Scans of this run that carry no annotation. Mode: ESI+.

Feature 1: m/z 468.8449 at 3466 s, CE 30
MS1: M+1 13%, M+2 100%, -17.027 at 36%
pic 53.7114 / 387, pic 54.8421 / 386, pic 66.3152 / 490, pic 86.7553 / 406, pic 91.5903 / 917, pic 91.5961 / 999, pic 111.8637 / 498, pic 133.3064 / 502, pic 187.8962 / 639, pic 269.6375 / 509, pic 281.6987 / 509

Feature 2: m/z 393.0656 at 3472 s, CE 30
pic 57.0708 / 126, pic 71.0863 / 184, pic 72.0895 / 42, pic 149.0237 / 999, pic 150.0270 / 575, pic 151.0289 / 67, pic 167.0339 / 92, pic 168.0375 / 59, pic 191.0708 / 56, pic 208.8836 / 77, pic 209.0816 / 90, pic 210.0844 / 54, pic 224.8789 / 38, pic 225.8864 / 64, pic 226.8935 / 83, pic 236.8786 / 36, pic 248.9147 / 165, pic 250.8937 / 60, pic 250.9326 / 37, pic 265.9176 / 36, pic 266.9252 / 254, pic 308.9725 / 101

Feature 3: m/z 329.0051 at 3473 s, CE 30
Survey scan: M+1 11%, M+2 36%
pic 98.9848 / 999, pic 159.0419 / 105, pic 160.9172 / 47, pic 174.9927 / 85, pic 176.9901 / 45, pic 184.9698 / 93, pic 227.0162 / 52

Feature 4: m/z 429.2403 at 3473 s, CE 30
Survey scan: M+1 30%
pic 256.2155 / 338, pic 320.6629 / 364, pic 327.0797 / 999, pic 330.2641 / 468, pic 352.4029 / 429, pic 387.7700 / 407

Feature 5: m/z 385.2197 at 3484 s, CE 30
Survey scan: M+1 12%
pic 81.0707 / 70, pic 104.0095 / 61, pic 139.1791 / 59, pic 156.9741 / 83, pic 174.9852 / 999, pic 181.0777 / 60, pic 199.0215 / 79, pic 217.0317 / 517, pic 259.0789 / 166, pic 327.0781 / 128

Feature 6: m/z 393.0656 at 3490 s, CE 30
pic 57.0708 / 138, pic 58.0741 / 34, pic 71.0864 / 190, pic 72.0896 / 62, pic 149.0236 / 999, pic 150.0270 / 575, pic 151.0286 / 98, pic 167.0346 / 129, pic 168.0376 / 48, pic 180.8883 / 33, pic 191.0705 / 68, pic 192.0737 / 30, pic 208.8833 / 84, pic 209.0815 / 63, pic 210.0844 / 45, pic 224.8782 / 37, pic 225.8861 / 69, pic 226.8940 / 112, pic 248.9146 / 239, pic 249.9183 / 34, pic 250.8937 / 56, pic 264.9104 / 47, pic 265.9148 / 31, pic 266.9251 / 267, pic 308.9720 / 117

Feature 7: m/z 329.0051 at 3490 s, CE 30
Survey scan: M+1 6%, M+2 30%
pic 98.9848 / 999, pic 159.0420 / 109, pic 160.9174 / 43, pic 174.9928 / 87, pic 176.9901 / 35, pic 184.9694 / 111

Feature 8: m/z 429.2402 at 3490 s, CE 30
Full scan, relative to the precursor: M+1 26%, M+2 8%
pic 61.0379 / 312, pic 110.1303 / 383, pic 236.7743 / 379, pic 310.9315 / 399, pic 327.0783 / 999, pic 328.0839 / 690, pic 427.4650 / 423

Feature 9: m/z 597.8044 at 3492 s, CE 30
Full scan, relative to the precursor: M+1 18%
pic 190.0648 / 953, pic 200.9092 / 863, pic 264.0239 / 999, pic 343.0254 / 906, pic 405.3255 / 946

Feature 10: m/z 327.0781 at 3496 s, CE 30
pic 98.9847 / 999, pic 159.0420 / 99, pic 174.9925 / 118, pic 327.0774 / 128

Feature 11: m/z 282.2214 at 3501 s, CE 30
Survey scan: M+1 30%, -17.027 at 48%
pic 83.0862 / 45, pic 95.0759 / 48, pic 95.0863 / 41, pic 134.0961 / 46, pic 135.9452 / 71, pic 136.9542 / 82, pic 149.0232 / 47, pic 153.9565 / 64, pic 221.0844 / 41, pic 223.0636 / 48, pic 225.0420 / 46, pic 239.0960 / 46, pic 264.0197 / 44, pic 282.2218 / 999

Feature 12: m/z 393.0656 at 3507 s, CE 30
pic 57.0708 / 134, pic 71.0863 / 159, pic 72.0897 / 50, pic 149.0237 / 999, pic 150.0270 / 516, pic 151.0290 / 59, pic 167.0338 / 89, pic 168.0380 / 57, pic 180.8888 / 31, pic 191.0710 / 42, pic 192.0738 / 43, pic 208.8834 / 76, pic 209.0813 / 57, pic 210.0848 / 42, pic 224.8770 / 36, pic 225.8854 / 62, pic 226.8933 / 72, pic 248.9142 / 165, pic 250.8943 / 41, pic 264.9095 / 31, pic 265.9170 / 40, pic 266.9250 / 264, pic 308.9715 / 91, pic 351.0192 / 31

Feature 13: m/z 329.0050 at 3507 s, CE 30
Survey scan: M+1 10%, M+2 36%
pic 98.9848 / 999, pic 159.0419 / 82, pic 160.9172 / 40, pic 174.9922 / 106, pic 184.9696 / 150, pic 227.0159 / 34

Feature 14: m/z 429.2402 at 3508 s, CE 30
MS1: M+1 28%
pic 50.9593 / 257, pic 67.9395 / 293, pic 88.0182 / 367, pic 108.9820 / 315, pic 111.1001 / 400, pic 180.1853 / 381, pic 180.1996 / 439, pic 194.1924 / 364, pic 327.0783 / 999

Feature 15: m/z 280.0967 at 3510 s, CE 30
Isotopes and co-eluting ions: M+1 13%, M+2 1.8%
pic 57.0708 / 65, pic 90.9485 / 62, pic 107.9509 / 47, pic 118.9430 / 181, pic 125.9614 / 37, pic 130.9792 / 60, pic 135.9457 / 674, pic 136.9539 / 131, pic 144.9582 / 44, pic 148.9902 / 36, pic 149.0236 / 999, pic 150.0271 / 156, pic 153.9562 / 454, pic 160.9899 / 230, pic 162.9689 / 65, pic 163.9776 / 41, pic 165.9926 / 37, pic 167.0347 / 33, pic 177.9925 / 200, pic 179.0003 / 354, pic 191.0703 / 45, pic 196.0031 / 140, pic 205.0161 / 108, pic 209.0810 / 86, pic 220.0394 / 56, pic 221.0472 / 185

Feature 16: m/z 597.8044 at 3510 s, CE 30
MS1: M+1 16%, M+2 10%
pic 50.7159 / 197, pic 54.5993 / 248, pic 78.8402 / 240, pic 81.8528 / 240, pic 88.1121 / 276, pic 91.5914 / 999, pic 91.5968 / 496, pic 105.7825 / 279, pic 117.1922 / 270, pic 195.7445 / 267, pic 313.5263 / 292, pic 526.8244 / 294, pic 564.2928 / 327

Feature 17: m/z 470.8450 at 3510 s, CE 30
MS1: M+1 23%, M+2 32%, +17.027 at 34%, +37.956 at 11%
pic 59.1808 / 398, pic 61.6474 / 405, pic 91.5903 / 885, pic 91.5962 / 999, pic 101.8198 / 566, pic 106.1404 / 487, pic 113.6231 / 429, pic 115.8143 / 518, pic 155.4868 / 489, pic 165.0199 / 466, pic 167.5161 / 565, pic 338.8045 / 836

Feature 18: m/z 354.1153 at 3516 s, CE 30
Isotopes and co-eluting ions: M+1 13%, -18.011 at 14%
pic 80.0983 / 361, pic 149.9566 / 476, pic 172.8114 / 441, pic 226.9673 / 942, pic 251.0021 / 999, pic 253.0216 / 462, pic 266.8459 / 500, pic 269.0132 / 972, pic 270.0134 / 634, pic 270.8401 / 675, pic 314.1384 / 493

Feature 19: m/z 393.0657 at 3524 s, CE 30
pic 57.0709 / 134, pic 71.0863 / 179, pic 72.0895 / 55, pic 149.0237 / 999, pic 150.0270 / 633, pic 151.0293 / 80, pic 167.0343 / 110, pic 168.0378 / 51, pic 180.8887 / 30, pic 191.0706 / 59, pic 192.0743 / 35, pic 208.8835 / 78, pic 209.0815 / 66, pic 210.0843 / 39, pic 224.8789 / 43, pic 225.8873 / 57, pic 226.8944 / 107, pic 248.9146 / 192, pic 250.8947 / 69, pic 266.9252 / 235, pic 308.9723 / 108

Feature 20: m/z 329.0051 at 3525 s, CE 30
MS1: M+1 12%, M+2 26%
pic 98.9848 / 999, pic 159.0415 / 88, pic 174.9925 / 91, pic 176.9891 / 37, pic 184.9695 / 118, pic 227.0166 / 38

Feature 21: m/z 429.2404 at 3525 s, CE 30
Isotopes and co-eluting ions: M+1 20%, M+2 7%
pic 67.8902 / 347, pic 199.8200 / 389, pic 287.0332 / 358, pic 327.0786 / 999, pic 408.3021 / 364

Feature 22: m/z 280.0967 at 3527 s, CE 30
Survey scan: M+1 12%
pic 57.0708 / 83, pic 90.9483 / 66, pic 107.9511 / 43, pic 118.9432 / 192, pic 125.9613 / 38, pic 130.9799 / 61, pic 135.9457 / 675, pic 136.9540 / 150, pic 144.9584 / 54, pic 148.9902 / 40, pic 149.0237 / 999, pic 150.0270 / 170, pic 153.9564 / 509, pic 160.9899 / 291, pic 162.9692 / 61, pic 163.9771 / 40, pic 165.9932 / 41, pic 177.9925 / 199, pic 179.0004 / 410, pic 180.0026 / 31, pic 191.0709 / 50, pic 196.0033 / 142, pic 205.0161 / 118, pic 209.0813 / 94, pic 220.0395 / 51, pic 221.0473 / 176

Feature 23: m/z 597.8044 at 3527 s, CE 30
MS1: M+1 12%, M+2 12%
pic 61.0146 / 905, pic 74.0237 / 793, pic 156.0432 / 952, pic 317.2387 / 955, pic 362.8279 / 833, pic 399.8227 / 926, pic 438.9769 / 999, pic 533.7620 / 915

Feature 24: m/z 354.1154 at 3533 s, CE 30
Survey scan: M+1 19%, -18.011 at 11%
pic 66.0457 / 300, pic 80.9765 / 268, pic 98.9670 / 257, pic 223.0990 / 293, pic 226.9678 / 879, pic 269.0142 / 999, pic 270.8402 / 461, pic 288.8806 / 399, pic 300.7424 / 358

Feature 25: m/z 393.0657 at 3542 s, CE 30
pic 57.0707 / 118, pic 71.0863 / 155, pic 72.0896 / 65, pic 149.0236 / 999, pic 150.0270 / 616, pic 151.0278 / 82, pic 167.0341 / 82, pic 168.0379 / 46, pic 191.0709 / 68, pic 208.8835 / 68, pic 209.0813 / 86, pic 210.0845 / 54, pic 225.8866 / 46, pic 226.8941 / 81, pic 236.8792 / 37, pic 248.9141 / 173, pic 250.8937 / 62, pic 264.9085 / 32, pic 266.9249 / 225, pic 308.9719 / 111

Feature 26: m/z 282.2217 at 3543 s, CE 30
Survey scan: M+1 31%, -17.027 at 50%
pic 77.9327 / 36, pic 95.0862 / 57, pic 97.1015 / 36, pic 118.9430 / 53, pic 135.9461 / 81, pic 151.0282 / 47, pic 153.9565 / 73, pic 225.0430 / 54, pic 239.0961 / 48, pic 240.0981 / 44, pic 282.2218 / 999

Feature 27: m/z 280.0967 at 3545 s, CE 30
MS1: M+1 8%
pic 57.0708 / 86, pic 90.9486 / 66, pic 107.9510 / 34, pic 118.9431 / 213, pic 130.9793 / 66, pic 135.9457 / 660, pic 136.9537 / 188, pic 141.9715 / 31, pic 144.9586 / 52, pic 148.9910 / 48, pic 149.0237 / 999, pic 150.0271 / 176, pic 153.9562 / 475, pic 160.9898 / 260, pic 162.9689 / 74, pic 163.9769 / 44, pic 177.9924 / 190, pic 179.0005 / 371, pic 191.0708 / 50, pic 196.0033 / 128, pic 205.0163 / 117, pic 209.0816 / 86, pic 220.0399 / 56, pic 221.0473 / 213

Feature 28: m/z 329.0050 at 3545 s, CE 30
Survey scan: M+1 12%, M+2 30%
pic 98.9848 / 999, pic 159.0420 / 80, pic 160.9173 / 34, pic 174.9926 / 72, pic 176.9899 / 46, pic 184.9695 / 125, pic 227.0172 / 37

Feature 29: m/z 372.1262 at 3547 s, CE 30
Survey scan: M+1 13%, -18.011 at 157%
pic 69.9089 / 59, pic 90.0093 / 72, pic 91.0580 / 94, pic 129.0544 / 79, pic 147.0660 / 104, pic 184.9701 / 261, pic 195.1917 / 72, pic 208.9557 / 243, pic 226.9669 / 999, pic 227.0177 / 110, pic 244.9784 / 131, pic 269.0150 / 359, pic 276.0463 / 78

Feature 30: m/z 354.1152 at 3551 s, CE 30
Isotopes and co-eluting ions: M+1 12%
pic 127.9865 / 373, pic 208.8091 / 391, pic 210.9718 / 437, pic 226.9687 / 500, pic 251.0040 / 444, pic 269.0133 / 999, pic 270.8402 / 477, pic 270.8696 / 412, pic 288.8806 / 426

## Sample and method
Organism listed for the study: Reticulitermes speratus
Acquired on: Q Exactive
Run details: sex: male; tissue: Primary king midgut content; organism: Reticulitermes speratus; isolate: PKMC_MT548
